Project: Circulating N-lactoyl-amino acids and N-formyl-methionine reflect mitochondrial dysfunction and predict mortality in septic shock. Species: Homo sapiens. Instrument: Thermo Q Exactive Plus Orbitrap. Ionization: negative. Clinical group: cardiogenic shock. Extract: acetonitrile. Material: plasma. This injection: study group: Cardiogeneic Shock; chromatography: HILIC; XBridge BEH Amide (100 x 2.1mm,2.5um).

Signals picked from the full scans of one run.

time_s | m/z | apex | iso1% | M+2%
299 | 146.052 | 8.3e4 | - | -
299 | 104.007 | 4.5e4 | - | -
300 | 193.018 | 6.0e5 | - | -
300 | 142.051 | 5.1e5 | - | -
300 | 299.089 | 5.1e5 | - | -
300 | 326.109 | 4.4e5 | - | -
300 | 287.161 | 4.3e5 | - | -
300 | 213.113 | 2.6e5 | - | -
300 | 264.088 | 2.4e5 | - | -
300 | 245.139 | 1.8e5 | - | -
300 | 375.095 | 1.5e5 | - | -
300 | 283.030 | 1.0e5 | - | -
300 | 338.109 | 7.7e4 | - | -
300 | 122.025 | 6.2e4 | - | -
301 | 128.072 | 8.6e5 | - | -
301 | 349.125 | 7.9e5 | 17 | -
301 | 160.061 | 7.4e5 | - | -
301 | 355.146 | 5.0e5 | - | -
301 | 206.010 | 4.5e5 | - | -
301 | 261.029 | 4.3e5 | - | -
301 | 332.129 | 3.2e5 | - | -
301 | 84.951 | 2.5e5 | - | -
301 | 245.043 | 2.4e5 | - | -
301 | 78.986 | 2.1e5 | - | -
301 | 340.125 | 1.9e5 | - | -
301 | 245.114 | 1.5e5 | - | -
301 | 442.193 | 1.4e5 | - | -
301 | 334.081 | 1.3e5 | - | -
301 | 284.078 | 1.2e5 | - | -
301 | 167.046 | 1.1e5 | - | -
301 | 283.068 | 1.1e5 | - | -
301 | 116.972 | 8.2e4 | - | -
302 | 291.103 | 1.1e6 | - | -
302 | 248.072 | 8.8e5 | - | -
302 | 196.059 | 8.8e5 | - | -
302 | 125.007 | 8.4e5 | - | -
302 | 390.152 | 8.1e5 | - | -
302 | 122.028 | 7.6e5 | - | -
302 | 82.954 | 7.0e5 | - | -
302 | 396.172 | 5.2e5 | - | -
302 | 231.099 | 5.0e5 | - | -
302 | 302.092 | 4.3e5 | - | -
302 | 211.039 | 3.8e5 | - | -
302 | 203.068 | 3.5e5 | - | -
302 | 243.124 | 3.5e5 | - | -
302 | 264.035 | 3.3e5 | - | -
302 | 280.086 | 2.7e5 | - | -
302 | 241.108 | 2.6e5 | - | -
302 | 332.166 | 2.1e5 | - | -
302 | 142.014 | 1.8e5 | - | -
302 | 309.087 | 1.7e5 | - | -
302 | 375.141 | 1.6e5 | - | -
302 | 369.121 | 1.6e5 | - | -
302 | 448.213 | 1.5e5 | - | -
302 | 158.082 | 1.1e5 | - | -
302 | 161.009 | 9.1e4 | - | -
302 | 189.077 | 9.0e4 | - | -
302 | 279.108 | 7.7e4 | - | -
303 | 366.151 | 1.1e6 | 13 | -
303 | 242.052 | 1.0e6 | - | -
303 | 176.039 | 9.2e5 | - | -
303 | 217.048 | 8.5e5 | - | -
303 | 506.151 | 7.6e5 | 24 | -
303 | 356.102 | 6.1e5 | - | -
303 | 512.171 | 5.6e5 | - | -
303 | 185.057 | 5.5e5 | - | -
303 | 73.020 | 5.3e5 | - | -
303 | 310.114 | 4.3e5 | - | -
303 | 299.136 | 3.8e5 | - | -
303 | 296.135 | 3.8e5 | - | -
303 | 326.146 | 3.4e5 | - | -
303 | 125.004 | 3.2e5 | - | -
303 | 377.146 | 2.5e5 | - | -
303 | 306.086 | 2.5e5 | - | -
303 | 316.134 | 2.5e5 | - | -
303 | 335.649 | 2.2e5 | - | -
303 | 236.060 | 2.0e5 | - | -
303 | 147.040 | 2.0e5 | - | -
303 | 353.157 | 1.9e5 | - | -
303 | 302.155 | 1.7e5 | - | -
303 | 225.054 | 1.4e5 | - | -
303 | 239.060 | 1.4e5 | - | -
303 | 172.073 | 9.9e4 | - | -
304 | 91.031 | 1.1e6 | - | -
304 | 494.739 | 9.9e5 | 48 | -
304 | 491.729 | 8.3e5 | 49 | -
304 | 222.047 | 7.1e5 | - | -
304 | 259.013 | 6.8e5 | - | -
304 | 201.113 | 5.8e5 | - | -
304 | 497.749 | 5.8e5 | - | -
304 | 269.088 | 4.6e5 | - | -
304 | 219.046 | 4.3e5 | - | -
304 | 278.118 | 3.8e5 | - | -
304 | 143.023 | 3.8e5 | - | -
304 | 107.035 | 3.3e5 | - | -
304 | 394.135 | 3.2e5 | - | -
304 | 153.092 | 2.4e5 | - | -
304 | 113.029 | 2.2e5 | - | -
304 | 84.009 | 2.1e5 | - | -
304 | 191.056 | 2.0e5 | - | -
304 | 241.093 | 1.9e5 | - | -
304 | 133.014 | 1.8e5 | - | -
304 | 118.045 | 1.6e5 | - | -
304 | 99.020 | 1.4e5 | - | -
306 | 145.062 | 8.0e5 | - | -
306 | 133.051 | 6.3e5 | - | -
306 | 325.125 | 5.5e5 | - | -
306 | 86.025 | 5.1e5 | - | -
306 | 185.067 | 4.8e5 | - | -
306 | 124.002 | 4.6e5 | - | -
306 | 253.057 | 4.3e5 | - | -
306 | 423.175 | 4.0e5 | - | -
306 | 624.339 | 3.8e5 | - | -
306 | 89.022 | 3.4e5 | - | -
306 | 112.017 | 3.2e5 | - | -
306 | 543.281 | 3.2e5 | - | -
306 | 149.038 | 2.6e5 | - | -
306 | 313.115 | 2.3e5 | - | -
306 | 407.096 | 2.2e5 | - | -
306 | 264.072 | 2.2e5 | - | -
306 | 454.093 | 1.9e5 | - | -
306 | 221.062 | 1.4e5 | - | -
306 | 111.009 | 1.4e5 | - | -
306 | 156.067 | 8.9e4 | - | -
307 | 417.155 | 4.3e5 | - | -
307 | 182.997 | 4.1e5 | - | -
307 | 223.065 | 3.7e5 | - | -
307 | 331.145 | 3.4e5 | - | -
307 | 304.115 | 2.6e5 | - | -
307 | 293.176 | 1.6e5 | - | -
307 | 91.004 | 1.2e5 | - | -
307 | 269.060 | 1.2e5 | - | -
308 | 317.130 | 1.1e6 | - | -
308 | 117.019 | 1.0e6 | - | -
308 | 335.129 | 8.1e5 | - | -
308 | 88.041 | 7.5e5 | - | -
308 | 375.130 | 7.3e5 | - | -
308 | 342.123 | 6.5e5 | 24 | -
308 | 223.020 | 4.9e5 | - | -
308 | 324.131 | 4.4e5 | - | -
308 | 348.143 | 4.2e5 | - | -
308 | 158.046 | 3.9e5 | - | -
308 | 259.077 | 3.8e5 | - | -
308 | 369.110 | 2.8e5 | - | -
308 | 118.036 | 2.2e5 | - | -
308 | 162.059 | 2.1e5 | - | -
308 | 327.101 | 1.4e5 | - | -
308 | 334.126 | 1.3e5 | - | -
309 | 316.117 | 9.1e5 | - | -
309 | 95.062 | 7.1e5 | - | -
309 | 202.120 | 6.5e5 | - | -
309 | 378.151 | 6.3e5 | - | -
309 | 171.066 | 5.5e5 | - | -
309 | 272.098 | 5.1e5 | - | -
309 | 156.027 | 4.7e5 | - | -
309 | 231.082 | 4.0e5 | - | -
309 | 567.317 | 3.1e5 | - | -
309 | 227.079 | 2.9e5 | - | -
309 | 219.064 | 2.5e5 | - | -
309 | 201.038 | 2.2e5 | - | -
309 | 207.051 | 2.2e5 | - | -
309 | 109.041 | 2.2e5 | - | -
309 | 353.120 | 2.1e5 | - | -
309 | 186.077 | 1.9e5 | - | -
309 | 270.092 | 1.9e5 | - | -
309 | 171.028 | 1.6e5 | - | -
309 | 243.135 | 1.3e5 | - | -
310 | 183.069 | 1.0e6 | - | -
310 | 310.098 | 9.9e5 | 17 | -
310 | 148.052 | 9.7e5 | - | -
310 | 122.045 | 9.2e5 | - | -
310 | 99.009 | 7.7e5 | - | -
310 | 97.030 | 7.6e5 | - | -
310 | 244.094 | 7.1e5 | - | -
310 | 76.040 | 6.7e5 | - | -
310 | 153.017 | 6.7e5 | - | -
310 | 225.062 | 5.1e5 | - | -
310 | 102.046 | 4.8e5 | - | -
310 | 112.017 | 4.7e5 | - | -
310 | 370.156 | 4.5e5 | - | -
310 | 77.016 | 3.7e5 | - | -
310 | 275.108 | 3.7e5 | - | -
310 | 120.057 | 3.5e5 | - | -
310 | 120.045 | 2.6e5 | - | -
310 | 403.700 | 2.4e5 | - | -
310 | 169.070 | 2.4e5 | - | -
310 | 86.033 | 2.2e5 | - | -
310 | 153.059 | 2.1e5 | - | -
310 | 183.061 | 1.9e5 | - | -
310 | 91.059 | 1.8e5 | - | -
310 | 271.067 | 1.8e5 | - | -
310 | 86.052 | 1.6e5 | - | -
310 | 320.110 | 1.6e5 | - | -
310 | 99.028 | 1.3e5 | - | -
310 | 151.059 | 1.3e5 | - | -
310 | 113.993 | 1.2e5 | - | -
310 | 146.025 | 9.1e4 | - | -
311 | 104.035 | 1.0e6 | - | -
311 | 115.040 | 7.1e5 | - | -
311 | 282.084 | 6.0e5 | - | -
311 | 364.137 | 5.5e5 | - | -
311 | 135.048 | 5.4e5 | - | -
311 | 425.141 | 4.9e5 | - | -
311 | 431.162 | 4.2e5 | - | -
311 | 99.045 | 4.1e5 | - | -
311 | 135.082 | 4.0e5 | - | -
311 | 261.059 | 3.2e5 | - | -
311 | 94.039 | 3.1e5 | - | -
311 | 344.655 | 2.9e5 | - | -
311 | 171.041 | 2.8e5 | - | -
311 | 110.045 | 2.7e5 | - | -
311 | 400.690 | 2.7e5 | - | -
311 | 81.035 | 2.6e5 | - | -
311 | 267.079 | 2.5e5 | - | -
311 | 152.056 | 2.5e5 | - | -
311 | 321.080 | 2.2e5 | - | -
311 | 319.663 | 2.2e5 | - | -
311 | 121.033 | 2.1e5 | - | -
311 | 310.658 | 2.0e5 | - | -
311 | 401.076 | 1.7e5 | - | -
311 | 226.083 | 1.3e5 | - | -
311 | 152.047 | 1.3e5 | - | -
311 | 127.040 | 9.7e4 | - | -
313 | 135.034 | 9.8e5 | - | -
313 | 215.067 | 9.7e5 | - | -
313 | 193.072 | 5.9e5 | - | -
313 | 553.189 | 5.0e5 | - | -
313 | 282.119 | 5.0e5 | - | -
313 | 179.063 | 3.9e5 | - | -
313 | 295.103 | 3.3e5 | - | -
313 | 127.001 | 3.2e5 | - | -
313 | 288.140 | 2.9e5 | - | -
313 | 559.209 | 2.9e5 | - | -
313 | 504.135 | 2.5e5 | - | -
313 | 128.005 | 2.3e5 | - | -
313 | 547.169 | 2.0e5 | - | -
313 | 204.051 | 2.0e5 | - | -
313 | 205.052 | 1.9e5 | - | -
313 | 371.126 | 1.8e5 | - | -
313 | 159.030 | 1.2e5 | - | -
313 | 115.076 | 1.1e5 | - | -
313 | 283.264 | 1.0e5 | - | -
314 | 162.041 | 7.3e5 | - | -
314 | 176.056 | 2.1e5 | - | -
314 | 126.020 | 1.9e5 | - | -
314 | 217.108 | 1.5e5 | - | -
315 | 335.100 | 9.2e5 | - | -
315 | 267.110 | 9.0e5 | - | -
315 | 353.105 | 5.6e5 | - | -
315 | 172.025 | 5.0e5 | - | -
315 | 200.986 | 3.8e5 | - | -
315 | 168.981 | 3.2e5 | - | -
315 | 256.094 | 2.5e5 | - | -
315 | 74.026 | 2.5e5 | - | -
315 | 117.929 | 1.6e5 | - | -
315 | 230.103 | 1.3e5 | - | -
316 | 154.966 | 9.4e5 | - | -
316 | 278.124 | 9.2e5 | - | -
316 | 284.145 | 6.2e5 | - | -
316 | 245.043 | 5.0e5 | - | -
316 | 96.960 | 2.1e5 | - | -
316 | 158.082 | 2.0e5 | - | -
316 | 225.088 | 1.9e5 | - | -
316 | 334.041 | 1.6e5 | - | -
316 | 157.123 | 1.2e5 | - | -
316 | 199.007 | 1.1e5 | - | -
316 | 112.999 | 1.0e5 | - | -
316 | 143.108 | 8.1e4 | - | -
317 | 159.066 | 6.9e5 | - | -
317 | 187.098 | 5.5e5 | - | -
317 | 503.078 | 3.5e5 | - | -
317 | 83.764 | 2.0e5 | - | -
317 | 81.009 | 1.7e5 | - | -
317 | 338.058 | 1.2e5 | - | -
317 | 87.020 | 7.0e4 | - | -
318 | 383.120 | 4.6e5 | - | -
318 | 377.095 | 2.5e5 | - | -
318 | 693.088 | 1.8e5 | - | -
318 | 137.024 | 1.1e5 | - | -
318 | 156.012 | 8.3e4 | - | -
318 | 90.010 | 7.4e4 | - | -
320 | 333.069 | 1.0e6 | - | -
320 | 239.004 | 3.0e5 | - | -
320 | 525.060 | 2.8e5 | - | -
320 | 248.973 | 1.5e5 | - | -
320 | 266.070 | 1.2e5 | - | -
320 | 199.170 | 7.7e4 | - | -
320 | 106.041 | 6.5e4 | - | -
320 | 96.970 | 5.1e4 | - | -
320 | 131.071 | 5.1e4 | - | -
321 | 279.053 | 7.9e5 | - | -
321 | 322.083 | 7.7e5 | - | -
321 | 191.020 | 6.8e5 | - | -
321 | 166.044 | 6.8e5 | - | -
321 | 189.003 | 4.9e5 | - | -
321 | 328.104 | 4.9e5 | - | -
321 | 211.028 | 3.1e5 | - | -
321 | 359.048 | 2.2e5 | - | -
321 | 529.167 | 2.0e5 | - | -
321 | 253.093 | 1.5e5 | - | -
321 | 105.047 | 1.4e5 | - | -
321 | 415.184 | 1.2e5 | - | -
321 | 324.094 | 1.1e5 | - | -
321 | 126.905 | 6.8e4 | - | -
321 | 98.949 | 5.1e4 | - | -
322 | 101.061 | 1.1e6 | - | -
322 | 337.095 | 9.3e5 | - | -
322 | 315.093 | 8.3e5 | - | -
322 | 147.030 | 6.7e5 | - | -
322 | 321.114 | 6.0e5 | - | -
322 | 373.005 | 5.0e5 | - | -
322 | 88.041 | 4.2e5 | - | -
322 | 242.052 | 3.2e5 | - | -
322 | 359.099 | 2.9e5 | - | -
322 | 271.094 | 2.6e5 | - | -
322 | 124.007 | 2.4e5 | - | -
322 | 215.092 | 2.2e5 | - | -
322 | 157.062 | 2.2e5 | - | -
322 | 251.077 | 2.0e5 | - | -
322 | 193.035 | 1.5e5 | - | -
322 | 111.009 | 1.1e5 | - | -
322 | 375.130 | 7.6e4 | - | -
322 | 313.114 | 5.8e4 | - | -
322 | 123.056 | 4.5e4 | - | -
323 | 155.046 | 1.0e6 | 6 | -
323 | 379.146 | 7.0e5 | - | -
323 | 372.130 | 4.7e5 | - | -
323 | 366.109 | 3.8e5 | - | -
323 | 72.993 | 2.8e5 | - | -
323 | 365.140 | 2.6e5 | - | -
323 | 264.998 | 2.2e5 | - | -
323 | 94.981 | 1.9e5 | - | -
323 | 204.977 | 1.8e5 | - | -
323 | 359.120 | 1.8e5 | - | -
323 | 114.936 | 1.4e5 | - | -
323 | 247.023 | 9.7e4 | - | -
323 | 92.975 | 7.3e4 | - | -
323 | 169.062 | 7.2e4 | - | -
324 | 141.067 | 2.9e5 | - | -
324 | 236.861 | 2.8e5 | - | -
324 | 146.082 | 1.5e5 | - | -
324 | 334.839 | 1.4e5 | - | -
324 | 132.021 | 5.0e4 | - | -
326 | 215.104 | 4.8e5 | - | -
326 | 282.119 | 4.1e5 | - | -
326 | 272.098 | 1.6e5 | - | -
326 | 225.062 | 1.5e5 | - | -
326 | 127.051 | 1.1e5 | - | -
326 | 183.060 | 8.4e4 | - | -
326 | 196.983 | 6.6e4 | - | -
326 | 171.066 | 5.5e4 | - | -
327 | 337.054 | 1.1e6 | 12 | -
327 | 200.033 | 1.1e6 | - | -
327 | 87.009 | 7.5e5 | - | -
327 | 343.074 | 7.2e5 | - | -
327 | 181.072 | 5.1e5 | - | -
327 | 295.103 | 4.6e5 | - | -
327 | 289.033 | 3.3e5 | - | -
327 | 435.031 | 2.3e5 | - | -
327 | 168.991 | 2.0e5 | - | -
327 | 283.053 | 1.9e5 | - | -
327 | 233.007 | 1.9e5 | - | -
327 | 100.041 | 1.2e5 | - | -
327 | 448.847 | 1.1e5 | - | -
327 | 127.040 | 7.8e4 | - | -
328 | 91.050 | 1.1e6 | - | -
328 | 187.001 | 4.2e5 | - | -
328 | 434.948 | 4.2e5 | - | -
328 | 238.994 | 4.1e5 | - | -
328 | 277.033 | 3.1e5 | - | -
328 | 492.855 | 2.9e5 | - | -
328 | 190.011 | 2.9e5 | - | -
328 | 160.993 | 2.8e5 | - | -
328 | 143.970 | 2.4e5 | - | -
328 | 454.900 | 2.4e5 | - | -
328 | 217.012 | 1.9e5 | - | -
328 | 172.001 | 1.6e5 | - | -
328 | 441.051 | 1.6e5 | - | -
328 | 412.908 | 1.5e5 | - | -
328 | 532.925 | 1.5e5 | - | -
328 | 198.017 | 1.2e5 | - | -
328 | 293.919 | 1.1e5 | - | -
328 | 491.860 | 1.0e5 | - | -
328 | 181.002 | 9.9e4 | - | -
328 | 221.025 | 8.8e4 | - | -
328 | 356.923 | 8.3e4 | - | -
328 | 159.077 | 7.0e4 | - | -
328 | 492.837 | 5.8e4 | - | -
328 | 590.812 | 5.4e4 | - | -
329 | 101.061 | 9.2e5 | - | -
329 | 686.811 | 8.8e5 | 15 | 40
329 | 588.834 | 8.5e5 | 11 | 40
329 | 108.013 | 7.0e5 | - | -
329 | 550.878 | 6.7e5 | 11 | 33
329 | 336.971 | 6.4e5 | - | -
329 | 205.989 | 5.4e5 | - | -
329 | 744.853 | 5.2e5 | - | -
329 | 97.977 | 4.9e5 | - | -
329 | 784.788 | 4.6e5 | 24 | 51
329 | 296.901 | 4.5e5 | - | -
